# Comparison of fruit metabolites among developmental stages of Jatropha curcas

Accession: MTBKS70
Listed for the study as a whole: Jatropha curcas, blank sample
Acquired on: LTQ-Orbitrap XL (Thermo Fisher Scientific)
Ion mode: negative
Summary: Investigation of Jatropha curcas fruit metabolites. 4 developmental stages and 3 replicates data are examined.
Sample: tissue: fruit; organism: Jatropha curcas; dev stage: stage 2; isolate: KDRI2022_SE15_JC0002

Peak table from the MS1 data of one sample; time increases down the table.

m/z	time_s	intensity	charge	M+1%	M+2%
331.059	791	1.8e5	-	-	-
507.098	793	5.6e5	1	15	-
350.087	793	5.2e5	1	17	-
325.113	793	4.9e5	1	10	-
699.116	793	3.9e5	1	28	26
421.061	793	3.6e5	-	-	-
465.087	793	3.2e5	-	-	-
1012.248	793	2.5e5	1	49	-
995.212	793	2.4e5	1	40	-
429.033	793	1.9e5	1	16	-
537.145	793	1.5e5	1	28	-
211.024	793	1.3e5	-	-	-
429.160	793	1.1e5	-	-	-
1161.391	795	1.5e5	-	-	-
945.460	795	1.5e5	1	41	-
157.062	795	1.3e5	-	-	-
361.040	796	2.5e5	-	-	-
399.053	796	1.2e5	-	-	-
331.058	796	1.1e5	-	-	-
447.208	796	1.0e5	-	-	-
245.488	798	6.4e5	-	-	-
492.975	798	3.6e5	-	-	-
868.110	798	2.7e5	1	26	-
577.059	798	2.0e5	2	50	-
343.030	798	1.3e5	-	-	-
491.983	800	5.3e5	-	-	-
245.984	800	3.9e5	-	-	-
1049.285	800	1.4e5	1	53	-
371.097	800	1.4e5	-	-	-
337.077	800	1.1e5	-	-	-
330.082	801	1.4e5	-	-	-
344.182	803	2.6e5	-	-	-
210.077	803	1.0e5	-	-	-
162.953	805	9.0e5	-	-	-
241.002	805	7.1e5	1	7	-
159.066	805	4.6e5	-	-	-
660.149	805	1.7e5	2	61	-
512.961	805	1.1e5	-	-	-
235.118	805	1.1e5	-	-	-
536.037	807	1.8e5	1	23	20
